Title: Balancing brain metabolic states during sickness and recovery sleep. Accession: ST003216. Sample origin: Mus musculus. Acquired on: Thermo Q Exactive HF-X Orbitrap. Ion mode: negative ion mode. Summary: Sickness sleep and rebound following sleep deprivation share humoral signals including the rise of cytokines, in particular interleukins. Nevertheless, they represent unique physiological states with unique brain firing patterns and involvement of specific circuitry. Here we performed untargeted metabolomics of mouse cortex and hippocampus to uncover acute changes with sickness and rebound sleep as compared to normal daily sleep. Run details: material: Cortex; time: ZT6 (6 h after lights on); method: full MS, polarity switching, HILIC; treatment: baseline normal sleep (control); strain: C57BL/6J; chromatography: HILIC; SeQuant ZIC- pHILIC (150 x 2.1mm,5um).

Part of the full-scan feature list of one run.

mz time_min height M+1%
487.100 9.57 1.3e6 17
405.010 9.57 1.2e6 11
146.046 9.57 1.1e6 -
211.001 9.57 6.9e5 -
464.977 9.57 6.1e5 -
498.993 9.57 5.5e5 -
345.010 9.57 4.1e5 -
80.758 9.57 3.3e5 -
401.006 9.59 1.4e6 8
553.048 9.59 8.1e5 17
306.989 9.59 3.8e5 -
422.954 9.59 3.3e5 -
168.991 9.61 4.3e6 -
147.030 9.61 4.0e6 -
138.020 9.61 3.9e6 -
493.027 9.61 1.4e6 12
334.125 9.61 6.6e5 15
99.009 9.61 5.3e5 -
154.062 9.63 8.7e5 8
344.039 9.63 3.6e5 -
580.047 9.63 3.1e5 19
246.968 9.65 1.5e6 -
278.528 9.65 6.4e5 18
324.945 9.65 4.1e5 -
338.988 9.67 1.5e6 9
172.958 9.67 3.9e5 -
429.058 9.67 3.5e5 -
89.024 9.69 1.4e6 -
258.038 9.69 9.2e5 -
268.916 9.69 4.8e5 -
398.955 9.69 3.9e5 -
138.020 9.71 3.7e6 -
143.108 9.71 3.2e6 -
78.959 9.71 2.6e6 -
156.946 9.71 1.5e6 -
253.050 9.71 9.5e5 7
317.028 9.71 7.5e5 -
174.947 9.71 4.1e5 -
129.019 9.72 4.4e6 4
166.054 9.72 3.0e6 -
84.009 9.72 1.7e6 -
163.073 9.72 1.2e6 -
275.125 9.72 8.3e5 13
103.040 9.72 7.4e5 -
328.981 9.72 7.1e5 9
251.003 9.72 6.0e5 -
67.343 9.72 5.2e5 -
628.057 9.72 4.9e5 21
105.970 9.72 3.6e5 -
67.344 9.72 3.3e5 -
247.031 9.74 2.6e6 -
302.533 9.74 1.9e6 22
210.028 9.74 1.4e6 -
259.022 9.74 7.3e5 -
273.038 9.76 6.0e5 -
172.025 9.76 5.1e5 -
84.009 9.78 1.7e6 -
171.139 9.78 1.3e6 -
613.140 9.78 1.2e6 22
234.923 9.78 6.6e5 -
243.027 9.78 4.5e5 -
230.114 9.78 3.7e5 -
252.934 9.78 2.8e5 -
194.906 9.80 1.7e6 -
116.928 9.80 1.6e6 -
239.034 9.80 1.5e6 6
88.040 9.80 5.3e5 -
170.997 9.80 4.5e5 -
158.952 9.80 4.4e5 -
448.004 9.80 4.3e5 -
280.104 9.80 3.2e5 -
240.018 9.80 2.8e5 -
115.076 9.82 4.7e6 -
93.034 9.82 4.2e6 -
138.020 9.82 3.9e6 -
135.030 9.82 3.8e6 5
129.092 9.82 2.4e6 -
73.029 9.82 2.3e6 -
346.056 9.82 1.0e6 13
504.000 9.82 1.0e6 9
369.022 9.82 4.8e5 11
157.123 9.84 4.3e6 -
134.047 9.84 2.2e6 6
695.088 9.84 8.7e5 31
207.015 9.84 8.6e5 -
774.070 9.84 6.5e5 24
523.004 9.84 5.7e5 -
425.017 9.84 5.5e5 -
212.507 9.84 3.8e5 -
166.051 9.84 2.8e5 -
503.162 9.86 9.4e5 20
446.965 9.86 3.5e5 -
86.761 9.86 3.0e5 -
121.029 9.88 4.2e6 -
145.014 9.88 3.1e6 5
173.016 9.88 2.6e6 -
129.092 9.88 2.5e6 -
488.059 9.88 1.7e6 10
101.024 9.88 1.4e6 5
348.037 9.88 4.4e5 -
510.041 9.88 3.2e5 -
237.989 9.89 2.2e6 -
179.056 9.89 1.8e6 -
303.013 9.89 9.8e5 -
217.989 9.89 9.5e5 -
340.997 9.89 5.5e5 -
351.099 9.89 4.5e5 -
644.181 9.89 4.1e5 -
297.955 9.91 6.2e5 -
140.025 9.91 5.0e5 -
139.998 9.91 4.5e5 -
196.895 9.93 2.0e6 -
445.016 9.93 1.3e6 9
219.978 9.93 6.9e5 -
259.970 9.93 6.6e5 -
140.008 9.93 5.8e5 -
140.014 9.93 4.8e5 -
379.008 9.93 4.0e5 -
140.016 9.93 3.8e5 -
377.921 9.93 3.1e5 -
335.965 9.95 7.4e5 -
140.015 9.95 3.4e5 -
158.925 9.97 1.8e6 -
672.939 9.97 4.4e5 -
140.026 9.97 3.8e5 -
574.961 9.97 2.9e5 -
194.968 9.97 2.9e5 -
139.999 9.97 2.8e5 -
73.029 9.99 2.0e6 -
194.940 9.99 6.3e5 -
101.061 10.01 4.1e6 -
87.045 10.01 3.3e6 -
161.045 10.01 2.9e6 -
531.919 10.01 8.4e5 -
457.888 10.01 7.4e5 -
433.942 10.01 5.3e5 -
322.044 10.02 4.2e6 11
156.946 10.02 3.3e6 -
133.014 10.02 2.2e6 -
488.877 10.02 7.4e5 -
298.858 10.02 3.6e5 -
169.087 10.02 3.4e5 -
629.896 10.02 2.9e5 -
333.059 10.04 1.2e6 11
420.021 10.04 9.2e5 -
390.900 10.06 3.3e6 -
229.012 10.06 2.8e6 -
158.925 10.06 2.7e6 -
87.009 10.06 1.8e6 -
125.024 10.06 1.2e6 -
398.886 10.06 1.0e6 -
194.941 10.06 1.0e6 -
610.800 10.06 9.9e5 -
316.869 10.06 9.4e5 -
179.051 10.06 8.4e5 -
179.060 10.06 6.6e5 -
194.969 10.06 6.2e5 -
194.925 10.06 5.9e5 -
179.076 10.06 4.9e5 -
179.037 10.06 4.8e5 -
202.932 10.06 4.3e5 -
176.931 10.06 4.0e5 -
176.939 10.06 3.7e5 -
397.890 10.06 3.2e5 -
496.863 10.06 3.1e5 -
176.932 10.06 3.1e5 -
161.045 10.08 4.2e6 6
334.879 10.08 3.9e6 5
512.823 10.08 3.8e6 4
272.933 10.08 1.9e6 -
166.994 10.08 1.6e6 -
412.882 10.08 7.6e5 -
326.989 10.08 7.6e5 -
194.942 10.08 7.6e5 -
370.910 10.08 7.5e5 -
141.019 10.08 6.2e5 -
179.052 10.08 5.9e5 -
179.061 10.08 5.6e5 -
99.009 10.08 4.2e5 -
197.895 10.08 4.1e5 -
198.918 10.08 4.0e5 -
101.061 10.10 4.2e6 -
254.913 10.10 4.0e6 -
93.034 10.10 4.0e6 -
196.895 10.10 3.8e6 -
73.029 10.10 2.4e6 -
236.903 10.10 1.8e6 -
216.928 10.10 1.8e6 -
314.905 10.10 1.3e6 -
285.019 10.10 1.2e6 7
135.945 10.10 6.6e5 -
394.856 10.10 6.0e5 -
178.951 10.10 5.7e5 -
284.022 10.10 2.9e5 -
121.029 10.12 4.1e6 -
84.009 10.12 1.6e6 -
308.057 10.12 9.1e5 -
435.119 10.12 3.9e5 -
299.015 10.12 2.8e5 -
138.019 10.14 4.0e6 -
143.108 10.14 3.3e6 -
321.063 10.14 5.9e5 -
454.976 10.14 3.8e5 -
436.827 10.14 3.0e5 -
133.013 10.16 4.3e6 -
356.999 10.16 2.6e6 7
133.011 10.16 1.8e6 -
133.001 10.16 1.7e6 5
238.977 10.16 1.5e6 -
133.025 10.16 9.4e5 12
260.026 10.16 7.2e5 30
478.921 10.16 3.1e5 -
237.980 10.16 2.8e5 -
275.021 10.17 1.9e6 7
230.991 10.17 1.4e6 -
274.025 10.17 4.1e5 -
434.986 10.17 3.7e5 -
178.884 10.17 3.4e5 -
261.038 10.17 3.1e5 -
89.024 10.19 2.7e6 5
560.140 10.19 6.5e5 19
72.993 10.19 3.5e5 -
157.123 10.21 3.9e6 -
84.009 10.21 1.7e6 -
71.014 10.21 7.4e5 -
308.992 10.21 3.1e5 -
219.175 10.23 3.4e6 -
87.045 10.23 3.4e6 -
231.135 10.23 5.4e5 -
133.004 10.23 4.6e5 -
221.060 10.27 1.3e6 7
216.928 10.27 1.2e6 -
266.088 10.27 3.1e5 -
157.123 10.29 4.2e6 -
189.051 10.29 4.2e5 -
135.030 10.31 4.4e6 -
174.947 10.31 1.8e6 -
196.895 10.33 3.1e6 -
168.991 10.33 6.7e5 -
87.045 10.34 3.2e6 -
129.092 10.34 2.6e6 -
73.029 10.34 2.2e6 -
289.033 10.34 2.1e6 7
207.014 10.34 1.2e6 7
314.880 10.34 7.8e5 -
387.010 10.34 2.9e5 -
319.043 10.36 1.6e6 8
166.993 10.36 1.3e6 -
205.035 10.36 4.7e5 -
535.037 10.36 3.2e5 18
115.076 10.42 4.6e6 -
196.895 10.42 2.9e6 -
152.986 10.42 4.1e5 -
112.051 10.44 1.4e6 -
282.020 10.44 6.9e5 19
587.030 10.44 3.1e5 -
289.115 10.48 4.9e5 -
73.029 10.50 2.1e6 -
241.012 10.50 5.7e5 -
87.045 10.51 3.3e6 -
143.108 10.51 3.1e6 -
429.087 10.51 2.7e6 9
129.092 10.51 2.3e6 -
84.009 10.51 1.8e6 -
170.997 10.51 4.3e5 -
505.988 10.53 2.7e6 11
425.080 10.53 5.1e5 15
402.995 10.55 3.7e6 10
180.522 10.55 1.4e6 12
363.048 10.55 3.8e5 -
538.015 10.57 1.2e6 14
460.027 10.57 1.0e6 -
384.032 10.57 6.8e5 9
725.109 10.57 6.6e5 24
482.009 10.57 4.5e5 -
536.069 10.57 4.0e5 19
519.994 10.57 2.8e5 -
115.076 10.59 4.7e6 -
121.029 10.59 4.2e6 -
440.028 10.59 4.1e5 -
265.148 10.59 4.1e5 -
143.108 10.61 3.0e6 -
156.946 10.63 4.1e6 -
138.020 10.63 3.7e6 -
196.895 10.63 2.5e6 -
174.947 10.63 1.9e6 -
314.890 10.63 1.2e6 -
234.914 10.63 4.0e5 -
116.928 10.65 2.7e6 -
241.059 10.65 9.8e5 8
252.924 10.65 4.6e5 -
195.906 10.65 3.9e5 -
194.906 10.67 2.8e6 -
274.872 10.67 8.0e5 -
294.915 10.67 3.9e5 -
117.929 10.67 3.2e5 -
275.088 10.68 2.7e6 10
78.959 10.68 2.7e6 -
356.999 10.68 1.9e6 5
337.000 10.68 8.6e5 -
358.948 10.68 7.2e5 -
416.966 10.68 6.4e5 -
378.981 10.68 3.8e5 -
519.052 10.70 1.2e6 13
260.026 10.70 1.2e6 27
281.004 10.70 2.9e5 -
78.959 10.72 2.7e6 -
165.040 10.72 2.6e6 5
179.056 10.72 1.3e6 -
202.988 10.72 5.3e5 -
313.004 10.72 5.1e5 -
443.016 10.72 3.1e5 -
476.942 10.72 2.8e5 -
121.029 10.74 4.0e6 -
401.060 10.74 3.3e6 12
143.108 10.74 3.1e6 -
434.986 10.74 2.2e6 7
209.030 10.74 2.2e6 6
234.923 10.74 2.2e6 -
84.009 10.74 2.1e6 -
563.113 10.74 2.0e6 20
86.975 10.74 1.1e6 -
403.008 10.74 7.8e5 -
401.051 10.74 7.1e5 -
146.046 10.74 6.4e5 -
252.934 10.74 5.4e5 -
96.009 10.74 5.2e5 -
325.065 10.74 4.2e5 -
147.030 10.74 3.7e5 -
101.061 10.76 4.0e6 -
138.019 10.76 3.8e6 -
392.877 10.76 1.5e6 -
214.936 10.76 8.5e5 -
374.866 10.76 8.0e5 -
372.902 10.76 6.6e5 -
489.076 10.76 5.8e5 -
168.981 10.76 3.2e5 -
726.794 10.78 1.8e6 -
130.033 10.78 8.6e5 -
358.906 10.78 6.7e5 -
121.029 10.80 4.2e6 -
93.034 10.80 4.2e6 -
184.985 10.80 1.6e6 -
166.994 10.80 1.6e6 -
448.897 10.80 4.5e5 -
256.871 10.80 3.0e5 -
360.949 10.82 4.6e6 -
790.831 10.82 2.5e6 -
879.815 10.82 6.1e5 -
156.961 10.83 4.2e6 -
106.965 10.83 3.5e6 -
350.907 10.83 2.6e6 -
156.951 10.83 1.8e6 -
350.937 10.83 1.3e6 -
78.964 10.83 8.9e5 -
156.954 10.83 8.0e5 -
156.910 10.83 6.2e5 -
156.981 10.83 6.0e5 -
76.979 10.83 5.8e5 -
548.854 10.85 3.5e6 -
173.949 10.85 3.3e6 -
185.941 10.85 2.8e6 -
174.948 10.85 2.7e6 -
174.914 10.85 2.6e6 -
205.938 10.85 1.1e6 -
182.964 10.85 9.1e5 -
107.465 10.85 8.5e5 -
248.887 10.85 7.0e5 -
238.942 10.85 4.8e5 -
174.970 10.87 4.5e6 -
87.732 10.87 3.9e6 -
174.945 10.87 3.4e6 -
174.965 10.87 2.4e6 -
138.935 10.87 2.1e6 -
86.969 10.87 1.7e6 -
196.915 10.87 1.5e6 -
205.913 10.87 1.0e6 -
131.722 10.87 8.8e5 -
107.963 10.87 8.3e5 -
131.724 10.87 8.0e5 -
406.840 10.87 6.8e5 -
249.885 10.89 1.2e6 -
407.838 10.89 9.3e5 -
350.866 10.91 2.7e6 -
94.998 10.91 9.5e5 -
80.963 10.91 9.0e5 -
724.818 10.91 7.4e5 -
87.476 10.93 3.8e6 -
156.942 10.93 3.6e6 -
78.953 10.93 1.1e6 -
156.937 10.93 7.3e5 -
550.842 10.95 1.2e6 -
156.934 10.95 6.5e5 -
174.943 10.96 2.1e6 -
175.632 10.96 1.5e6 -
174.946 10.98 1.7e6 -
966.796 11.00 1.8e6 -
233.154 11.00 4.8e5 -
878.814 11.02 3.4e6 -
350.910 11.02 2.1e6 -
